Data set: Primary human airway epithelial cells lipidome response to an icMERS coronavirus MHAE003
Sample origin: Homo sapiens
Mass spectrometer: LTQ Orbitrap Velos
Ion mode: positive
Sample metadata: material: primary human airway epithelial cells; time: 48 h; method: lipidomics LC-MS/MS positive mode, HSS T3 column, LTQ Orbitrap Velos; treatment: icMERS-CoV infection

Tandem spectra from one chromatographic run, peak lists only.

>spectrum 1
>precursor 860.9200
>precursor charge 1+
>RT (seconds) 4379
mz,abundance
536.821,45
537.940,35
538.911,99
576.845,127
590.916,54
592.898,79
593.964,49
594.861,226
604.958,69
623.031,66
748.127,105
801.018,65
803.266,36
804.007,48
805.039,274
815.195,41
825.302,89
826.237,114
831.266,63
842.306,120
843.215,999
844.176,436

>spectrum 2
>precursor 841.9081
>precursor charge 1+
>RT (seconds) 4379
mz,abundance
184.228,34
356.653,26
561.844,28
574.867,31
576.044,30
674.099,26
687.944,30
729.117,31
744.124,28
758.068,26
768.166,34
782.104,56
784.101,52
785.072,37
786.122,61
794.724,37
796.243,35
806.202,30
810.222,57
823.231,33
824.177,999
825.192,79

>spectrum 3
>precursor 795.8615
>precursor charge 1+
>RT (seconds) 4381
mz,abundance
132.138,164
352.393,142
646.721,59
664.731,999

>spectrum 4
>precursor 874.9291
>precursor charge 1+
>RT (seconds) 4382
mz,abundance
519.840,84
550.754,58
575.905,216
577.830,31
591.019,42
603.994,24
606.803,37
609.073,23
636.898,29
638.117,85
639.067,136
689.973,35
801.194,68
817.112,32
819.149,29
822.286,99
839.237,69
840.185,999
841.246,44
856.221,161
857.206,631
858.184,332

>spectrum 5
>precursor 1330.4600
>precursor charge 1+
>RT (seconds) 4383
mz,abundance
352.393,41
353.396,27
647.724,21
664.732,494
665.736,999
666.739,489

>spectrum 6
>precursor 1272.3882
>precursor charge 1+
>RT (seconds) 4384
mz,abundance
608.922,830
636.958,418
664.985,999
665.800,43

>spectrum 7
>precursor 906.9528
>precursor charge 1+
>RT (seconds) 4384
mz,abundance
521.748,213
549.921,97
551.786,256
577.768,173
605.749,999
606.775,151
607.841,605
633.888,671
635.904,539
661.843,265
663.803,134
800.115,126
819.161,119
836.182,121
842.215,252
844.254,111
851.261,116
854.208,152
872.162,372
888.320,287
889.223,974
890.147,397

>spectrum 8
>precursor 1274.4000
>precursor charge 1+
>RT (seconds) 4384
mz,abundance
296.328,26
352.392,51
353.397,38
608.668,557
609.672,890
610.676,413
636.699,203
637.704,357
638.707,187
647.727,27
664.731,446
665.735,999
666.738,550
1262.637,24
1263.120,25
1268.554,26

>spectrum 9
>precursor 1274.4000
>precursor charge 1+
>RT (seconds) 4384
mz,abundance
608.908,519
609.898,837
610.902,327
636.923,201
637.955,352
638.944,152
665.002,489
665.980,999
666.983,498

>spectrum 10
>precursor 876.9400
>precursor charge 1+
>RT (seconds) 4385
mz,abundance
245.250,32
519.750,43
520.726,50
521.727,32
551.701,38
575.804,105
576.815,165
577.706,517
578.844,40
603.795,201
605.886,31
803.168,47
818.979,30
821.362,74
824.158,110
841.347,128
842.178,999
843.173,60
845.081,46
858.194,120
859.112,505
860.090,782

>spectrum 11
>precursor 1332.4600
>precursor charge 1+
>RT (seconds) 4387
mz,abundance
352.393,25
353.396,49
664.730,179
665.735,646
666.738,999
667.741,654
668.745,162

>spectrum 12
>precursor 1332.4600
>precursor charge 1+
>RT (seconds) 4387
mz,abundance
665.028,218
666.005,796
666.998,999
667.968,486
668.969,95

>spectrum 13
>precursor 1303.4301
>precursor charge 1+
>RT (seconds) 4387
mz,abundance
325.360,22
352.395,41
353.394,46
636.700,346
637.704,925
638.707,955
639.710,278
664.730,271
665.735,987
666.738,999
667.741,311
734.480,21
1178.817,21
1262.498,25
1262.964,34
1263.117,27
1268.670,35
1297.336,47
1300.640,25

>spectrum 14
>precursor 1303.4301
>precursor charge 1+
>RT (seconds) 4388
mz,abundance
636.950,375
637.952,943
638.966,772
639.966,268
664.982,366
666.001,999
666.969,908
667.999,288

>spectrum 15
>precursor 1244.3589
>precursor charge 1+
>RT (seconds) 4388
mz,abundance
268.299,32
296.330,105
324.362,96
352.393,293
356.388,29
562.626,63
580.638,926
590.659,28
608.669,451
618.689,31
636.700,438
646.720,79
664.731,999

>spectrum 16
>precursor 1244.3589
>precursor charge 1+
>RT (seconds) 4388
mz,abundance
580.834,704
608.881,361
636.901,399
664.941,999

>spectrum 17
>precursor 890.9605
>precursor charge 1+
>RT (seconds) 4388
mz,abundance
95.086,17
106.910,16
207.980,15
217.122,87
217.160,14
218.124,31
267.276,14
310.818,15
466.196,13
814.867,16
818.752,14
872.947,52
890.967,999

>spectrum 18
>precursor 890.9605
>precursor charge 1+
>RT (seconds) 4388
mz,abundance
217.268,43
563.647,138
590.809,81
591.842,169
594.890,40
604.852,44
605.887,56
606.940,46
607.887,36
617.879,109
622.920,32
635.021,38
828.140,32
835.293,46
836.113,93
838.305,103
844.201,33
854.906,45
856.141,588
872.300,273
873.221,666
874.183,999

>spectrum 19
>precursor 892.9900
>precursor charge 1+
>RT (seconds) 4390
mz,abundance
103.078,41
123.116,69
143.105,55
261.115,43
266.236,60
367.975,46
383.703,47
444.271,41
463.285,42
470.436,39
536.082,55
722.659,47
836.716,53
837.708,59
892.977,999

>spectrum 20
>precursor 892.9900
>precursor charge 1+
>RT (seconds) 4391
mz,abundance
837.036,26
837.964,94
844.140,26
857.099,117
858.156,117
874.452,97
875.190,999
876.120,101

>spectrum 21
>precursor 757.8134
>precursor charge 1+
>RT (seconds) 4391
mz,abundance
281.342,50
463.733,54
477.756,66
491.782,42
503.308,48
505.694,71
516.665,57
519.840,81
533.833,68
547.813,80
561.730,70
575.849,74
589.863,84
603.921,110
617.923,65
631.934,103
645.990,88
659.914,47
673.932,105
688.054,83
702.047,50
740.007,999

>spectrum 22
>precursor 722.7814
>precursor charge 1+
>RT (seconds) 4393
mz,abundance
97.101,266
106.913,269
124.132,238
166.951,222
175.938,243
190.879,265
242.925,286
276.085,246
282.323,230
291.229,299
295.223,245
300.323,423
342.076,243
356.387,626
358.107,233
379.248,271
533.107,299
594.657,999
607.666,251
666.649,678

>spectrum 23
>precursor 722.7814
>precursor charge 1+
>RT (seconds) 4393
mz,abundance
339.682,112
385.726,77
566.942,78
568.966,107
591.857,128
594.984,397
603.894,90
605.068,164
609.909,103
610.999,158
624.942,89
625.983,76
662.917,227
664.931,128
666.924,335
667.981,94
677.051,116
678.060,69
704.155,276
704.994,673
705.820,999
706.840,177

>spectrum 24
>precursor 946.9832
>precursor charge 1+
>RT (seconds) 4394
mz,abundance
549.583,64
561.719,67
575.781,153
577.788,82
591.734,61
603.713,150
633.757,73
645.831,653
647.762,999
649.908,157
661.857,182
673.924,235
675.997,469
689.915,65
691.067,96
874.208,84
884.213,512
911.272,88
912.205,245
928.471,180
929.342,664
930.270,446

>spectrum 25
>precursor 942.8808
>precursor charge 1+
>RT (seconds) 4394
mz,abundance
643.877,52
656.837,39
657.832,39
658.946,56
665.012,45
685.894,64
844.268,36
883.201,127
884.222,103
885.261,68
886.165,455
887.169,254
898.219,78
901.277,48
906.182,125
907.264,140
908.323,44
911.315,77
915.338,75
924.259,527
925.217,999
926.104,223

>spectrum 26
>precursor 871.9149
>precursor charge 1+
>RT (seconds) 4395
mz,abundance
665.135,69
665.995,129
686.940,20
788.151,22
796.239,27
798.127,21
812.241,39
813.246,21
814.203,99
815.299,21
816.161,66
822.279,27
830.134,57
836.226,159
840.184,40
853.274,133
854.209,999
855.168,63

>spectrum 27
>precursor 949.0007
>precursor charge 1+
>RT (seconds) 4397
mz,abundance
633.896,47
647.126,45
647.855,999
648.861,99
649.865,538
651.864,22
664.956,56
665.949,21
692.043,23
886.121,65
889.102,24
890.122,21
891.207,23
892.097,76
893.081,144
894.181,33
896.221,44
913.437,28
914.328,107
930.489,124
931.315,218
932.297,198

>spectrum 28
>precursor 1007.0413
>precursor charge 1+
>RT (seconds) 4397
mz,abundance
109.101,21
113.060,27
131.070,39
629.521,72
664.728,30
665.735,50
837.732,24
838.728,77
893.785,163
894.787,999
949.843,28
950.850,515
1007.047,346

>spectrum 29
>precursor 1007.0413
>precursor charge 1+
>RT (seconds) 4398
mz,abundance
629.684,21
665.940,29
895.071,101
950.121,96
951.147,999
952.081,28
989.377,60

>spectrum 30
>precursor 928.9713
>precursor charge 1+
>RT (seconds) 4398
mz,abundance
95.085,739
97.101,589
109.101,987
111.116,403
123.116,764
168.086,298
182.216,281
184.074,818
189.084,257
227.000,323
230.748,380
342.011,342
362.241,301
378.375,321
381.372,324
872.832,547
873.838,999
911.969,828

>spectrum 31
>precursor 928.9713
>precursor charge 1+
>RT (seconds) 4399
mz,abundance
617.867,27
618.946,33
619.946,30
646.039,32
665.126,36
854.087,33
856.264,33
870.264,38
872.239,68
873.226,219
874.135,276
884.233,49
893.590,29
894.333,146
895.232,59
896.335,51
898.252,31
899.368,32
902.272,54
911.273,299
912.247,999
913.266,472

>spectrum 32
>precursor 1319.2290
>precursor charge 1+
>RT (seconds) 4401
mz,abundance
518.370,139
526.767,189
561.779,117
638.943,118
653.938,126
692.860,148
694.943,198
706.993,405
707.952,462
709.027,999
709.970,123
723.728,155
734.967,275
759.032,138
969.158,120
1059.898,276
1116.635,167
1171.832,155
1262.583,159
1286.672,269
1301.625,680
1302.547,303

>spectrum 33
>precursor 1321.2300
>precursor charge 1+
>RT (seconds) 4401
mz,abundance
603.750,44
651.039,59
653.759,62
680.796,46
694.822,59
706.904,74
708.940,123
710.111,195
710.978,54
734.877,360
736.935,999
761.066,133
789.023,46
791.038,45
1178.676,63
1181.715,45
1201.714,45
1216.710,90
1260.685,53
1263.256,68
1291.796,85
1303.685,208

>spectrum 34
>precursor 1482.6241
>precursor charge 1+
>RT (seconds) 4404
mz,abundance
562.631,24
664.731,84
665.734,120
666.739,36
818.902,485
819.905,999
820.910,480

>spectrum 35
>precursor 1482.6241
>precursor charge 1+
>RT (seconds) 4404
mz,abundance
664.963,54
665.970,60
819.272,724
820.175,999
821.124,278

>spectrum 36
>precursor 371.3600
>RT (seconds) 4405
mz,abundance
135.150,280
136.169,353
149.169,292
150.147,241
162.205,462
164.207,223
190.166,408
203.255,288
216.232,297
230.274,352
231.214,247
235.293,271
244.303,635
245.295,999
247.270,258
258.304,456
259.306,612
261.327,352
275.336,399
289.348,557
329.272,218
353.351,266

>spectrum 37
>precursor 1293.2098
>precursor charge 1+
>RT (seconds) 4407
mz,abundance
644.017,26
667.068,28
680.883,286
682.965,33
689.934,25
703.653,27
707.077,120
708.938,999
710.056,42
713.030,30
1040.006,36
1042.062,86
1084.242,30
1195.632,30
1215.835,29
1217.651,37
1233.880,71
1236.756,36
1239.740,34
1269.376,33
1274.904,75
1275.730,219

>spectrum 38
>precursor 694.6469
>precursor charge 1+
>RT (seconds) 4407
mz,abundance
241.774,215
284.072,231
284.937,187
338.378,335
339.385,281
353.400,340
356.389,726
357.392,999
358.402,241
362.845,266
415.197,225
495.413,262
519.782,223
548.617,471
670.023,227
675.737,257

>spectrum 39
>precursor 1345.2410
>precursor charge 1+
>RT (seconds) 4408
mz,abundance
638.942,89
666.083,330
667.001,309
668.036,160
669.072,84
678.989,167
679.940,112
681.015,603
682.030,427
736.003,91
737.822,140
742.965,97
752.002,136
784.862,880
785.946,999
823.234,86
1097.213,110
1158.674,90
1285.797,180
1286.591,95
1327.991,102
1328.721,389

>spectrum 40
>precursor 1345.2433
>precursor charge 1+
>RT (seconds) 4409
mz,abundance
638.866,105
664.928,170
665.977,737
667.009,533
678.991,263
679.954,856
680.997,973
682.024,224
700.555,100
736.895,145
743.020,139
767.773,89
768.965,100
784.870,999
821.071,102
959.630,78
1097.288,80
1269.631,144
1271.683,158
1282.398,79
1285.650,87
1327.728,456

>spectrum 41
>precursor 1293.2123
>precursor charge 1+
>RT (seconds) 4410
mz,abundance
666.724,159
680.935,179
681.946,140
682.788,83
692.867,98
694.925,303
708.908,999
709.771,451
710.811,136
734.986,211
736.934,133
927.295,69
967.141,81
1043.121,163
1084.497,118
1127.229,76
1234.630,74
1235.624,119
1251.658,91
1254.258,76
1263.566,82
1277.429,357

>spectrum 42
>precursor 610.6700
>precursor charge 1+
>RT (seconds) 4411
mz,abundance
282.315,39
283.319,37
296.331,839
297.334,895
298.337,85
300.326,102
301.329,98
324.362,39
325.365,50
338.377,40
339.381,57
352.393,633
353.397,999
354.400,112
356.388,71
357.391,112
591.663,934
592.666,212
610.678,799

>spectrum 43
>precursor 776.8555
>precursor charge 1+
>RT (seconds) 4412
mz,abundance
216.232,12
254.284,12
268.299,28
272.294,125
282.315,22
296.331,60
300.325,246
328.359,6
356.388,15
758.847,33
776.858,999

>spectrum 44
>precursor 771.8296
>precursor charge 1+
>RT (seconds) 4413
mz,abundance
463.697,74
474.742,104
477.689,78
491.695,62
502.784,68
503.799,75
519.815,87
561.868,62
575.815,98
589.887,62
603.919,68
617.915,80
631.848,69
645.985,87
659.932,54
673.906,79
687.948,85
702.019,66
714.004,58
716.024,127
754.007,999
755.040,54

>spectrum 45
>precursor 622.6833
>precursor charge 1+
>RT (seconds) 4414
mz,abundance
298.350,648
450.773,66
492.698,166
534.763,235
562.785,85
566.739,62
576.788,120
578.849,865
604.805,999
605.796,153

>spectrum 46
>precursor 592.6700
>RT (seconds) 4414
mz,abundance
591.664,137
592.341,5
592.385,6
592.428,6
592.470,6
592.514,7
592.675,999
592.864,6
592.906,6

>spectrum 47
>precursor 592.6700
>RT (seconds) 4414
mz,abundance
592.337,277
593.028,999

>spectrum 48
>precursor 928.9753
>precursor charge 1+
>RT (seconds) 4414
mz,abundance
784.995,21
786.138,32
871.382,31
872.298,124
873.265,213
876.363,24
882.604,28
884.136,21
885.143,25
887.335,29
893.236,84
894.279,138
896.347,25
897.277,36
910.282,136
911.302,627
912.245,999
912.933,39

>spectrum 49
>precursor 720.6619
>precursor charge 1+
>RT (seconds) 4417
mz,abundance
106.919,122
108.889,111
144.112,136
144.836,107
182.895,119
182.950,141
184.073,999
248.918,155
258.027,129
259.724,143
298.315,142
338.373,203
352.396,210
354.370,165
356.388,860
369.351,174
384.421,346
592.643,249
594.271,130
615.690,131
632.677,150
702.783,229

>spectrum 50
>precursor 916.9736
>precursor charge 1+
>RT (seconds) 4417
mz,abundance
534.808,35
577.033,32
592.821,68
593.879,21
594.976,34
633.038,54
648.947,23
659.920,27
824.286,28
843.262,46
857.085,43
860.253,22
861.230,31
864.225,92
871.270,30
874.962,35
880.470,22
882.114,999
882.820,47
898.265,202
899.249,697
900.192,323

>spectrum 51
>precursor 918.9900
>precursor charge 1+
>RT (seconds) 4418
mz,abundance
550.847,38
562.813,36
590.923,66
591.997,37
593.843,64
594.945,274
595.836,60
606.933,74
619.860,50
634.996,55
650.943,141
651.963,36
807.148,33
856.161,42
859.157,50
866.228,148
883.397,106
884.293,999
885.124,44
900.374,318
901.270,697
902.215,787

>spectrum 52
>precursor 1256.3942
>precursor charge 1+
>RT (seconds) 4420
mz,abundance
583.657,137
593.220,155
652.935,614
665.974,144
669.782,164
680.924,201
694.856,484
695.955,655
696.843,875
698.761,166
708.789,239
1099.535,120
1144.550,129
1181.538,229
1183.121,264
1197.552,398
1199.573,205
1201.495,684
1221.602,144
1225.030,165
1225.738,265
1239.600,999

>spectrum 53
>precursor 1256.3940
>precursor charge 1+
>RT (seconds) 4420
mz,abundance
650.473,142
653.844,272
665.034,489
668.783,81
669.952,182
678.917,80
694.872,745
695.944,999
724.019,92
780.170,93
846.043,91
988.189,84
1016.367,203
1115.316,98
1138.482,171
1182.643,222
1196.686,823
1198.626,195
1200.499,619
1220.696,181
1238.594,991
1241.464,82

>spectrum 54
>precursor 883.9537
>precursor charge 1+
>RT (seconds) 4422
mz,abundance
477.694,25
505.790,38
561.813,27
589.957,32
617.982,27
631.976,30
702.129,31
730.134,25
743.916,28
758.199,34
771.190,39
772.148,26
807.990,27
824.211,50
826.138,34
827.149,48
828.145,55
842.182,26
848.262,59
865.198,89
866.207,999
867.119,72

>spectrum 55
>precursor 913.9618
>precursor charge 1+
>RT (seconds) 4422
mz,abundance
646.871,25
838.233,30
854.174,42
855.226,24
856.260,55
858.089,91
859.112,25
872.176,57
878.212,159
882.207,22
895.185,167
896.216,999
897.275,44

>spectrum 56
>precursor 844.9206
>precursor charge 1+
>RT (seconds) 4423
mz,abundance
532.806,114
576.909,49
588.975,181
590.967,100
594.993,58
608.902,241
659.869,60
747.054,53
787.211,75
809.016,66
810.123,51
826.220,66
827.217,999
828.186,299

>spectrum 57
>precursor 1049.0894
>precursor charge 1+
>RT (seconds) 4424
mz,abundance
95.087,33
97.101,28
106.916,27
109.101,38
113.060,55
123.116,32
131.070,103
460.885,22
517.394,28
534.719,23
580.906,23
600.760,26
604.010,23
629.522,161
880.772,75
888.453,25
935.831,129
936.836,999
991.883,33
992.897,494
1031.038,45
1049.088,763

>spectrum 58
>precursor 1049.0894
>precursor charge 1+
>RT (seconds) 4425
mz,abundance
629.821,31
936.390,31
937.200,119
948.414,22
966.234,22
992.449,122
993.226,999
994.015,37
995.080,22
1030.578,36
1031.396,124

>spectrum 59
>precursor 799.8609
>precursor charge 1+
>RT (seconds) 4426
mz,abundance
463.518,73
519.722,87
533.719,79
547.667,95
559.877,79
561.715,104
575.907,73
589.807,109
603.937,91
617.911,70
631.932,98
645.917,97
659.926,103
666.971,96
667.943,268
668.962,298
673.986,167
687.987,84
716.109,109
730.075,72
770.031,82
782.032,999

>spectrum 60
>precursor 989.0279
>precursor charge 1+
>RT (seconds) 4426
mz,abundance
577.731,291
578.817,732
579.818,557
592.989,243
605.790,206
606.759,352
607.751,400
634.889,308
635.797,366
662.972,152
663.932,168
688.928,334
689.945,638
690.878,792
691.910,999
716.020,180
716.902,684
717.995,938
735.092,149
935.191,344
973.327,456
974.199,887

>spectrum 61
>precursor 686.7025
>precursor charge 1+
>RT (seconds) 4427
mz,abundance
429.157,33
430.243,38
431.311,77
523.796,32
592.886,999
594.028,34
628.799,25
668.090,87
668.935,126
669.779,36

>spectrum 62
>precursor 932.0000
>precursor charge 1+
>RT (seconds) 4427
mz,abundance
217.187,43
356.429,42
510.764,42
576.927,57
578.800,47
591.901,47
592.749,45
647.960,46
818.266,38
871.379,63
872.299,61
874.228,47
876.192,140
879.239,56
896.281,130
897.204,420
898.223,64
900.212,40
904.399,39
913.259,393
914.237,999
915.186,683

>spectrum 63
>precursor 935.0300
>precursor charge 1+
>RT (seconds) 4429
mz,abundance
880.027,131
882.258,21
886.306,25
899.344,95
900.250,149
916.547,91
917.330,999
918.337,90
